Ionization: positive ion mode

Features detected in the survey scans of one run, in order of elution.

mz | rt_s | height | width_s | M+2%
389.807 | 693 | 5.1e0 | 4 | -
143.957 | 693 | 2.1e1 | 4 | -
523.304 | 693 | 1.1e1 | 3 | -
470.250 | 693 | 6.1e0 | 6 | -
410.199 | 693 | 3.0e0 | 5 | -
527.253 | 694 | 8.1e0 | 5 | -
511.311 | 694 | 2.0e0 | 3 | -
101.070 | 694 | 9.8e0 | 8 | -
159.967 | 694 | 9.1e0 | 6 | -
114.971 | 694 | 7.9e0 | 6 | -
403.140 | 694 | 2.0e0 | 5 | -
223.988 | 695 | 1.2e1 | 6 | -
338.281 | 695 | 6.1e0 | 3 | -
126.970 | 695 | 5.1e0 | 6 | -
167.987 | 695 | 4.1e0 | 4 | -
306.889 | 695 | 3.0e0 | 7 | -
146.946 | 695 | 2.0e0 | 4 | -
115.965 | 695 | 2.8e1 | 11 | -
158.002 | 696 | 1.2e1 | 4 | -
114.017 | 696 | 5.1e0 | 4 | -
111.450 | 696 | 3.0e0 | 3 | -
334.270 | 696 | 7.1e0 | 4 | -
101.506 | 696 | 7.1e0 | 6 | -
109.964 | 696 | 3.0e0 | 3 | -
275.191 | 696 | 3.0e0 | 5 | -
487.253 | 697 | 3.3e1 | 6 | -
184.987 | 697 | 3.1e1 | 5 | -
115.970 | 697 | 2.8e1 | 8 | -
566.221 | 697 | 3.0e0 | 5 | -
108.962 | 697 | 2.0e0 | 4 | -
353.265 | 698 | 2.3e1 | 4 | -
167.982 | 698 | 3.0e0 | 5 | -
113.018 | 698 | 2.4e1 | 5 | -
157.998 | 698 | 1.2e1 | 4 | -
279.235 | 699 | 3.0e1 | 7 | -
101.511 | 699 | 5.1e0 | 5 | -
110.968 | 699 | 4.1e0 | 5 | -
147.960 | 699 | 6.7e0 | 4 | -
282.900 | 700 | 6.1e0 | 6 | -
472.186 | 700 | 4.1e0 | 5 | -
336.272 | 700 | 1.3e1 | 5 | -
471.135 | 700 | 5.1e0 | 5 | -
149.959 | 701 | 4.1e0 | 3 | -
243.882 | 701 | 1.5e1 | 5 | -
184.991 | 702 | 3.3e1 | 6 | -
100.011 | 702 | 1.3e1 | 16 | -
128.954 | 702 | 2.9e1 | 14 | -
565.192 | 702 | 5.1e0 | 5 | -
113.516 | 702 | 3.0e0 | 3 | -
239.884 | 702 | 2.0e0 | 4 | -
497.321 | 703 | 9.1e0 | 3 | -
195.999 | 703 | 3.8e0 | 3 | -
171.159 | 704 | 3.0e0 | 4 | -
100.014 | 704 | 9.9e0 | 6 | -
100.960 | 704 | 6.2e0 | 5 | -
102.507 | 704 | 5.1e0 | 6 | -
122.968 | 704 | 3.0e0 | 4 | -
114.015 | 705 | 7.1e0 | 4 | -
391.278 | 705 | 4.1e0 | 2 | -
239.884 | 705 | 2.0e0 | 4 | -
130.971 | 705 | 2.1e1 | 8 | -
117.957 | 705 | 9.7e0 | 8 | -
114.966 | 705 | 4.1e0 | 5 | -
169.984 | 706 | 9.5e0 | 4 | -
287.898 | 706 | 4.1e0 | 6 | -
456.742 | 706 | 2.0e0 | 5 | -
165.987 | 706 | 1.4e1 | 7 | -
496.352 | 706 | 1.2e1 | 7 | -
161.977 | 707 | 5.1e0 | 5 | -
533.369 | 707 | 4.1e0 | 5 | -
109.018 | 707 | 4.1e0 | 5 | -
109.523 | 707 | 3.0e0 | 4 | -
195.980 | 707 | 2.0e0 | 4 | -
353.265 | 708 | 1.7e1 | 3 | -
158.004 | 708 | 1.1e1 | 4 | -
354.293 | 708 | 4.1e0 | 4 | -
140.998 | 708 | 1.7e1 | 11 | -
114.017 | 709 | 8.1e0 | 4 | -
163.987 | 709 | 8.1e0 | 5 | -
146.983 | 709 | 3.0e0 | 6 | -
182.979 | 710 | 2.3e1 | 4 | -
100.950 | 710 | 3.0e0 | 4 | -
102.126 | 710 | 5.1e0 | 4 | -
113.017 | 711 | 2.3e1 | 7 | -
114.971 | 711 | 6.1e0 | 3 | -
337.275 | 711 | 1.1e1 | 7 | -
433.231 | 711 | 1.0e1 | 3 | -
101.008 | 711 | 7.1e0 | 3 | -
555.425 | 711 | 4.1e0 | 4 | -
101.510 | 712 | 1.2e1 | 4 | -
145.932 | 712 | 8.4e0 | 8 | -
101.968 | 712 | 4.1e0 | 6 | -
478.284 | 712 | 3.1e0 | 3 | -
139.032 | 712 | 3.0e0 | 4 | -
327.254 | 712 | 5.1e0 | 5 | -
125.969 | 713 | 9.1e0 | 8 | -
253.023 | 713 | 3.0e0 | 4 | -
158.011 | 713 | 1.1e1 | 4 | -
144.983 | 713 | 7.1e0 | 4 | -
273.891 | 713 | 5.1e0 | 4 | -
100.015 | 714 | 1.2e1 | 5 | -
423.322 | 714 | 1.6e1 | 9 | -
484.386 | 715 | 3.2e1 | 10 | -
424.359 | 715 | 2.5e1 | 9 | -
128.954 | 715 | 2.0e1 | 5 | -
322.300 | 715 | 1.7e1 | 6 | -
165.983 | 715 | 1.2e1 | 4 | -
102.509 | 715 | 4.1e0 | 5 | -
410.354 | 715 | 3.1e1 | 4 | -
101.968 | 715 | 4.1e0 | 6 | -
172.968 | 715 | 4.1e0 | 3 | -
380.336 | 716 | 3.6e1 | 6 | -
291.256 | 716 | 1.9e1 | 4 | -
313.249 | 716 | 1.8e1 | 4 | -
459.333 | 716 | 1.2e1 | 3 | -
102.036 | 716 | 4.1e0 | 6 | -
213.894 | 716 | 4.1e0 | 3 | -
130.972 | 716 | 1.7e1 | 4 | -
102.513 | 716 | 3.0e0 | 6 | -
117.958 | 717 | 1.4e1 | 6 | -
156.990 | 717 | 7.3e0 | 5 | -
352.314 | 717 | 9.1e0 | 10 | -
184.986 | 718 | 3.7e1 | 13 | -
396.333 | 718 | 3.0e1 | 6 | -
111.524 | 718 | 2.7e1 | 5 | -
153.010 | 718 | 4.1e0 | 3 | -
485.393 | 718 | 1.2e1 | 5 | -
101.009 | 718 | 7.1e0 | 6 | -
207.022 | 718 | 5.1e0 | 5 | -
113.015 | 719 | 2.0e1 | 6 | -
158.004 | 719 | 1.2e1 | 4 | -
138.979 | 719 | 1.1e1 | 7 | -
314.244 | 719 | 5.1e0 | 6 | -
410.356 | 720 | 3.2e1 | 9 | -
115.967 | 720 | 2.7e1 | 14 | -
170.987 | 720 | 3.0e0 | 6 | -
100.010 | 720 | 1.0e1 | 3 | -
169.971 | 720 | 9.1e0 | 4 | -
135.131 | 720 | 2.0e0 | 4 | -
102.123 | 721 | 4.1e0 | 3 | -
103.960 | 721 | 3.0e0 | 3 | -
446.315 | 721 | 8.1e0 | 5 | -
181.983 | 721 | 2.0e0 | 4 | -
223.992 | 722 | 1.9e1 | 5 | -
371.283 | 722 | 1.8e1 | 8 | -
114.018 | 722 | 7.1e0 | 3 | -
254.913 | 722 | 6.1e0 | 3 | -
454.375 | 723 | 2.6e1 | 4 | -
366.323 | 724 | 3.6e1 | 7 | -
241.888 | 724 | 2.3e1 | 3 | -
140.993 | 724 | 2.3e1 | 5 | -
110.523 | 724 | 7.1e0 | 6 | -
128.954 | 724 | 2.0e1 | 5 | -
145.955 | 724 | 1.6e1 | 8 | -
349.302 | 724 | 1.6e1 | 6 | -
468.383 | 724 | 1.1e1 | 4 | -
284.931 | 724 | 9.1e0 | 3 | -
147.957 | 724 | 4.8e0 | 7 | -
241.883 | 725 | 2.7e1 | 10 | -
497.341 | 725 | 3.5e1 | 12 | -
130.970 | 725 | 2.2e1 | 8 | -
454.293 | 725 | 2.1e1 | 5 | -
125.973 | 725 | 1.4e1 | 6 | -
101.008 | 725 | 9.1e0 | 3 | -
195.997 | 725 | 6.1e0 | 3 | -
124.957 | 725 | 4.1e0 | 6 | -
113.116 | 725 | 4.1e0 | 4 | -
493.333 | 725 | 3.0e0 | 4 | -
100.954 | 726 | 7.5e0 | 5 | -
139.027 | 726 | 6.1e0 | 3 | -
144.968 | 726 | 4.7e0 | 6 | -
396.334 | 726 | 2.2e1 | 4 | -
313.232 | 726 | 1.5e1 | 5 | -
101.072 | 726 | 7.1e0 | 5 | -
263.860 | 726 | 3.0e0 | 4 | -
445.325 | 727 | 2.4e1 | 3 | -
349.296 | 728 | 1.7e1 | 5 | -
240.096 | 728 | 3.0e0 | 3 | -
440.362 | 729 | 3.2e1 | 10 | -
498.377 | 729 | 2.4e1 | 4 | -
128.954 | 729 | 2.2e1 | 3 | -
126.960 | 729 | 4.3e0 | 5 | -
100.968 | 729 | 3.0e0 | 5 | -
182.972 | 729 | 3.2e1 | 4 | -
423.338 | 729 | 1.9e1 | 8 | -
101.069 | 729 | 1.2e1 | 7 | -
110.518 | 729 | 6.9e0 | 3 | -
101.007 | 729 | 6.1e0 | 5 | -
576.412 | 729 | 6.1e0 | 4 | -
130.011 | 729 | 6.1e0 | 3 | -
577.406 | 729 | 5.1e0 | 4 | -
111.523 | 730 | 3.3e1 | 4 | -
100.011 | 730 | 1.3e1 | 6 | -
397.345 | 730 | 5.1e0 | 4 | -
261.895 | 730 | 2.0e0 | 3 | -
112.515 | 730 | 1.9e1 | 4 | -
114.970 | 730 | 7.1e0 | 5 | -
499.409 | 730 | 6.1e0 | 5 | -
112.518 | 731 | 2.0e1 | 8 | -
352.324 | 731 | 7.1e0 | 4 | -
166.992 | 731 | 5.1e0 | 5 | -
109.021 | 731 | 3.3e0 | 5 | -
240.904 | 731 | 2.1e0 | 3 | -
349.305 | 731 | 1.6e1 | 4 | -
102.032 | 731 | 6.1e0 | 4 | -
182.000 | 731 | 3.0e0 | 3 | -
115.966 | 732 | 2.4e1 | 7 | -
101.507 | 732 | 1.0e1 | 14 | -
284.911 | 732 | 9.1e0 | 4 | -
110.523 | 732 | 5.9e0 | 7 | -
542.421 | 732 | 5.1e0 | 2 | -
161.102 | 732 | 3.0e0 | 5 | -
195.993 | 732 | 6.1e0 | 3 | -
138.970 | 733 | 8.1e0 | 4 | -
125.964 | 733 | 6.1e0 | 4 | -
113.017 | 733 | 1.9e1 | 16 | -
523.362 | 733 | 1.2e1 | 3 | -
101.013 | 733 | 6.1e0 | 4 | -
458.341 | 733 | 4.1e0 | 5 | -
151.978 | 733 | 4.1e0 | 9 | -
454.287 | 734 | 1.5e1 | 8 | -
102.130 | 734 | 6.1e0 | 5 | -
128.948 | 734 | 1.8e1 | 4 | -
223.992 | 734 | 1.6e1 | 10 | -
143.963 | 735 | 3.5e1 | 16 | -
141.985 | 736 | 2.7e1 | 7 | -
130.970 | 736 | 1.9e1 | 11 | -
126.970 | 736 | 6.1e0 | 4 | -
595.224 | 736 | 2.0e0 | 5 | -
161.976 | 736 | 6.1e0 | 5 | -
358.360 | 736 | 3.0e0 | 5 | -
532.389 | 737 | 1.0e1 | 3 | -
124.962 | 737 | 7.1e0 | 4 | -
433.248 | 737 | 7.8e0 | 4 | -
108.961 | 737 | 6.1e0 | 7 | -
195.987 | 738 | 4.1e0 | 4 | -
128.951 | 738 | 1.9e1 | 4 | -
171.992 | 738 | 3.0e0 | 4 | -
145.953 | 739 | 2.0e1 | 4 | -
108.022 | 739 | 5.8e0 | 5 | -
497.346 | 739 | 2.1e1 | 5 | -
100.016 | 739 | 1.2e1 | 12 | -
459.330 | 739 | 6.1e0 | 4 | -
116.971 | 739 | 5.1e0 | 5 | -
101.965 | 739 | 3.0e0 | 4 | -
114.019 | 740 | 8.1e0 | 4 | -
109.019 | 740 | 5.1e0 | 6 | -
102.507 | 740 | 4.1e0 | 10 | -
102.960 | 740 | 3.0e0 | 3 | -
147.951 | 740 | 3.0e0 | 5 | -
165.987 | 740 | 1.8e1 | 11 | -
335.258 | 740 | 1.1e1 | 4 | -
449.281 | 740 | 4.1e0 | 3 | -
111.685 | 741 | 3.0e0 | 6 | -
371.297 | 741 | 1.3e1 | 6 | -
158.001 | 742 | 9.1e0 | 4 | -
149.955 | 742 | 5.1e0 | 3 | -
103.509 | 742 | 2.0e0 | 5 | -
410.354 | 742 | 2.0e0 | 5 | -
111.433 | 742 | 4.1e0 | 2 | -
185.988 | 742 | 4.1e0 | 5 | -
243.884 | 743 | 1.9e1 | 8 | -
258.897 | 743 | 1.1e1 | 5 | -
110.517 | 743 | 8.9e0 | 3 | -
108.027 | 743 | 3.0e0 | 5 | -
178.989 | 743 | 7.1e0 | 5 | -
143.962 | 744 | 3.6e1 | 19 | -
111.685 | 744 | 3.0e0 | 6 | -
115.968 | 744 | 2.1e1 | 5 | -
113.964 | 745 | 3.0e1 | 6 | -
556.436 | 745 | 1.2e1 | 3 | -
110.529 | 745 | 4.1e0 | 4 | -
102.030 | 745 | 9.0e0 | 6 | -
129.948 | 745 | 3.0e0 | 5 | -
115.965 | 746 | 1.8e1 | 4 | -
130.964 | 746 | 1.2e1 | 6 | -
102.125 | 746 | 8.1e0 | 4 | -
524.348 | 746 | 6.5e0 | 4 | -
182.973 | 746 | 3.3e1 | 3 | -
154.967 | 746 | 1.2e1 | 3 | -
159.965 | 746 | 1.0e1 | 3 | -
101.072 | 747 | 1.5e1 | 7 | -
512.412 | 747 | 9.1e0 | 2 | -
113.017 | 747 | 2.4e1 | 7 | -
394.344 | 747 | 3.0e0 | 4 | -
115.969 | 748 | 2.7e1 | 2 | -
380.337 | 748 | 3.1e0 | 3 | -
140.996 | 749 | 3.0e1 | 4 | -
100.009 | 749 | 1.3e1 | 8 | -
561.402 | 749 | 5.1e0 | 4 | -
109.016 | 749 | 4.1e0 | 4 | -
222.934 | 749 | 2.0e0 | 3 | -
306.900 | 750 | 7.1e0 | 3 | -
257.913 | 750 | 2.0e0 | 4 | -
522.355 | 750 | 3.3e1 | 10 | -
144.987 | 750 | 1.6e1 | 3 | -
101.510 | 750 | 8.8e0 | 4 | -
110.520 | 750 | 6.1e0 | 5 | -
110.961 | 751 | 7.1e0 | 6 | -
291.890 | 751 | 6.6e0 | 3 | -
100.954 | 751 | 5.5e0 | 6 | -
165.992 | 751 | 1.9e1 | 8 | -
149.952 | 751 | 1.1e1 | 5 | -
158.003 | 751 | 1.1e1 | 5 | -
140.999 | 752 | 3.1e1 | 7 | -
282.910 | 752 | 7.1e0 | 4 | -
102.011 | 752 | 3.0e0 | 5 | -
110.976 | 752 | 5.1e0 | 3 | -
114.012 | 752 | 5.1e0 | 3 | -
241.884 | 753 | 3.1e1 | 6 | -
146.980 | 753 | 6.1e0 | 5 | -
188.985 | 753 | 5.1e0 | 4 | -
147.976 | 753 | 3.0e0 | 5 | -
268.907 | 753 | 2.0e0 | 4 | -
149.026 | 753 | 2.4e1 | 7 | -
276.069 | 753 | 5.1e0 | 3 | -
151.988 | 753 | 4.1e0 | 4 | -
193.009 | 753 | 2.0e0 | 6 | -
128.953 | 754 | 2.3e1 | 12 | -
100.013 | 754 | 1.4e1 | 7 | -
159.969 | 754 | 1.3e1 | 4 | -
139.465 | 754 | 3.0e0 | 6 | -
430.310 | 754 | 2.0e0 | 4 | -
156.990 | 755 | 1.0e1 | 3 | -
169.977 | 755 | 9.1e0 | 4 | -
313.901 | 755 | 8.1e0 | 4 | -
179.000 | 755 | 7.1e0 | 7 | -
124.960 | 755 | 6.1e0 | 7 | -
272.884 | 755 | 4.1e0 | 6 | -
113.015 | 755 | 3.3e1 | 6 | -
101.076 | 755 | 1.3e1 | 4 | -
101.012 | 755 | 7.1e0 | 5 | -
102.130 | 755 | 7.1e0 | 5 | -
101.505 | 756 | 1.0e1 | 6 | -
145.956 | 756 | 2.0e1 | 5 | -
561.412 | 756 | 4.1e0 | 6 | -
313.918 | 757 | 1.0e1 | 2 | -
111.926 | 757 | 3.0e0 | 5 | -
456.811 | 757 | 3.0e0 | 4 | -
243.886 | 758 | 2.0e1 | 3 | -
498.408 | 758 | 3.0e0 | 4 | -
526.466 | 758 | 4.1e0 | 4 | -
108.962 | 759 | 8.1e0 | 2 | -
242.894 | 759 | 7.1e0 | 6 | -
159.974 | 759 | 1.0e1 | 5 | -
109.020 | 759 | 3.0e0 | 5 | -
115.967 | 760 | 2.6e1 | 14 | -
125.966 | 760 | 1.6e1 | 4 | -
429.326 | 760 | 2.4e1 | 6 | -
114.974 | 760 | 8.1e0 | 5 | -
109.523 | 760 | 5.1e0 | 9 | -
291.885 | 760 | 4.1e0 | 5 | -
425.381 | 761 | 3.0e0 | 5 | -
188.986 | 761 | 3.0e0 | 6 | -
393.296 | 761 | 3.0e0 | 3 | -
144.988 | 762 | 1.2e1 | 4 | -
254.922 | 762 | 6.5e0 | 3 | -
473.337 | 763 | 2.7e1 | 6 | -
130.968 | 763 | 1.1e1 | 6 | -
110.519 | 763 | 8.1e0 | 2 | -
430.323 | 763 | 6.1e0 | 4 | -
244.883 | 763 | 4.7e0 | 3 | -
155.963 | 763 | 3.0e0 | 5 | -
142.992 | 764 | 1.5e1 | 12 | -
180.006 | 764 | 5.1e0 | 4 | -
140.998 | 764 | 3.0e1 | 3 | -
102.508 | 764 | 6.8e0 | 4 | -
101.012 | 764 | 6.1e0 | 3 | -
586.508 | 764 | 2.0e0 | 4 | -
337.281 | 765 | 3.5e1 | 12 | -
241.888 | 765 | 2.9e1 | 9 | -
128.951 | 765 | 1.4e1 | 4 | -
468.394 | 765 | 1.6e1 | 4 | -
185.992 | 765 | 5.1e0 | 6 | -
165.993 | 766 | 1.7e1 | 12 | -
140.955 | 766 | 1.1e1 | 4 | -
182.964 | 766 | 2.8e1 | 11 | -
223.988 | 766 | 1.8e1 | 12 | -
100.014 | 766 | 1.5e1 | 16 | -
159.967 | 766 | 9.1e0 | 6 | -
108.026 | 766 | 5.1e0 | 4 | -
473.354 | 767 | 1.7e1 | 6 | -
112.959 | 767 | 1.1e1 | 5 | -
113.521 | 767 | 5.1e0 | 2 | -
260.880 | 767 | 5.9e0 | 4 | -
109.023 | 767 | 3.0e0 | 6 | -
159.972 | 768 | 9.5e0 | 4 | -
101.971 | 768 | 4.1e0 | 4 | -
385.300 | 768 | 1.5e1 | 7 | -
273.897 | 768 | 2.0e0 | 4 | -
145.960 | 769 | 1.6e1 | 7 | -
254.942 | 769 | 4.1e0 | 6 | -
151.973 | 769 | 3.0e0 | 5 | -
114.974 | 769 | 3.0e0 | 9 | -
113.018 | 769 | 2.3e1 | 7 | -
108.022 | 769 | 7.1e0 | 5 | -
125.963 | 770 | 1.1e1 | 3 | -
102.128 | 770 | 7.1e0 | 3 | -
293.899 | 770 | 4.1e0 | 4 | -
174.959 | 770 | 3.0e0 | 6 | -
